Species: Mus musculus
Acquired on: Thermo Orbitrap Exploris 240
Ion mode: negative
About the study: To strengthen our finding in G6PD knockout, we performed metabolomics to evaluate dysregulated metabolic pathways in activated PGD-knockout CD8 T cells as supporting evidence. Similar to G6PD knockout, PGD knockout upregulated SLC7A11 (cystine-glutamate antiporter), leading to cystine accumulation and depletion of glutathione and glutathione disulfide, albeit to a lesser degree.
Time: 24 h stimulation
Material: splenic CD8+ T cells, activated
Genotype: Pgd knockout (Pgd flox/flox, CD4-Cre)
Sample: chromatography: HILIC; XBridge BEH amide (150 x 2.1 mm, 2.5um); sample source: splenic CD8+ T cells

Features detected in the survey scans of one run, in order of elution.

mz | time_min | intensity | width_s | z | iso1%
194.906 | 16.88 | 5.4e5 | 20 | - | -
174.947 | 16.88 | 2.9e5 | 9 | - | -
235.954 | 16.91 | 4.2e4 | 16 | - | -
131.083 | 16.94 | 2.9e5 | 12 | - | -
191.020 | 16.96 | 4.9e5 | 32 | - | -
173.108 | 17.01 | 4.7e4 | 9 | - | -
232.925 | 17.03 | 1.3e5 | 61 | - | -
155.002 | 17.05 | 4.6e5 | 11 | - | -
196.994 | 17.05 | 3.5e5 | 11 | 1 | 2
121.030 | 17.05 | 2.6e5 | 22 | - | -
154.948 | 17.05 | 2.2e5 | 36 | - | -
255.108 | 17.05 | 2.1e5 | 10 | 1 | 6
78.959 | 17.05 | 2.1e5 | 24 | - | -
154.062 | 17.05 | 2.0e5 | 29 | - | -
271.082 | 17.05 | 1.6e5 | 13 | 1 | 5
195.086 | 17.05 | 1.4e5 | 12 | 1 | 5
232.979 | 17.05 | 1.4e5 | 67 | - | -
166.984 | 17.05 | 1.3e5 | 56 | - | -
156.078 | 17.05 | 1.3e5 | 10 | 1 | 5
293.064 | 17.05 | 1.0e5 | 15 | 1 | 6
174.954 | 17.05 | 7.5e4 | 65 | - | -
174.102 | 17.05 | 5.4e4 | 12 | - | -
347.215 | 17.05 | 3.9e4 | 9 | 1 | 13
369.197 | 17.05 | 3.3e4 | 9 | - | -
119.017 | 17.07 | 2.7e5 | 33 | - | -
145.098 | 17.10 | 3.2e5 | 4 | - | -
221.031 | 17.14 | 5.6e4 | 27 | - | -
155.002 | 17.16 | 4.5e5 | 11 | - | -
125.900 | 17.16 | 1.1e5 | 28 | - | -
319.064 | 17.18 | 2.0e5 | 15 | 1 | 3
227.102 | 17.18 | 1.1e5 | 15 | 1 | 7
265.057 | 17.18 | 8.0e4 | 14 | 1 | 6
185.091 | 17.18 | 5.0e4 | 11 | - | -
241.086 | 17.18 | 3.5e4 | 23 | - | -
194.906 | 17.21 | 4.2e5 | 8 | - | -
174.947 | 17.25 | 2.9e5 | 11 | - | -
96.971 | 17.32 | 3.9e4 | 6 | - | -
155.002 | 17.34 | 4.3e5 | 18 | - | -
125.900 | 17.37 | 1.2e5 | 10 | - | -
174.947 | 17.46 | 4.4e5 | 13 | - | -
208.935 | 17.49 | 7.3e4 | 34 | - | -
194.906 | 17.56 | 5.8e5 | 21 | - | -
174.947 | 17.56 | 5.8e5 | 6 | - | -
78.959 | 17.60 | 1.7e5 | 12 | - | -
123.902 | 17.63 | 1.9e5 | 44 | - | -
174.947 | 17.65 | 7.3e5 | 6 | - | -
194.947 | 17.65 | 1.7e5 | 104 | - | -
125.900 | 17.65 | 1.3e5 | 17 | - | -
132.030 | 17.68 | 7.9e4 | 95 | - | -
89.024 | 17.70 | 7.7e5 | 28 | - | -
155.002 | 17.75 | 4.1e5 | 15 | - | -
78.959 | 17.75 | 1.8e5 | 9 | - | -
133.014 | 17.75 | 8.1e4 | 195 | - | -
125.900 | 17.80 | 1.2e5 | 9 | - | -
121.030 | 17.85 | 2.6e5 | 18 | - | -
196.895 | 17.85 | 1.6e5 | 14 | - | -
176.936 | 17.85 | 1.3e5 | 45 | - | -
236.879 | 17.85 | 3.2e4 | 74 | - | -
78.959 | 17.91 | 1.9e5 | 11 | - | -
125.900 | 17.91 | 1.1e5 | 24 | - | -
119.017 | 17.93 | 2.0e5 | 69 | - | -
89.024 | 17.96 | 7.1e5 | 13 | - | -
121.030 | 17.96 | 2.4e5 | 10 | - | -
111.009 | 17.96 | 1.1e5 | 138 | 1 | 4
176.936 | 17.99 | 1.5e5 | 10 | - | -
314.906 | 17.99 | 3.8e4 | 117 | - | -
89.025 | 18.08 | 6.5e5 | 10 | - | -
121.030 | 18.13 | 2.3e5 | 23 | - | -
155.002 | 18.31 | 4.3e5 | 36 | - | -
196.895 | 18.34 | 2.4e5 | 66 | - | -
195.906 | 18.43 | 2.0e5 | 96 | - | -
89.025 | 18.46 | 6.2e5 | 11 | - | -
114.936 | 18.49 | 4.1e4 | 24 | - | -
176.936 | 18.58 | 1.6e5 | 63 | - | -
155.002 | 18.67 | 4.3e5 | 33 | - | -
89.024 | 18.70 | 6.3e5 | 18 | - | -
121.030 | 18.73 | 2.3e5 | 40 | - | -
172.958 | 18.94 | 5.8e5 | 56 | - | -
89.025 | 19.00 | 5.9e5 | 7 | - | -
89.024 | 19.06 | 6.0e5 | 15 | - | -
155.002 | 19.06 | 4.3e5 | 7 | - | -
119.017 | 19.06 | 1.7e5 | 15 | - | -
172.958 | 19.13 | 6.0e5 | 11 | - | -
155.002 | 19.22 | 4.3e5 | 11 | - | -
119.017 | 19.37 | 1.6e5 | 37 | - | -
89.025 | 19.40 | 5.6e5 | 6 | - | -
89.024 | 19.53 | 5.4e5 | 9 | - | -
227.692 | 19.53 | 7.3e4 | 6 | - | -
172.958 | 19.56 | 6.6e5 | 37 | - | -
155.002 | 19.71 | 4.4e5 | 28 | - | -
89.025 | 19.81 | 5.5e5 | 9 | - | -
155.002 | 19.96 | 4.6e5 | 15 | - | -
121.030 | 19.96 | 1.9e5 | 7 | - | -
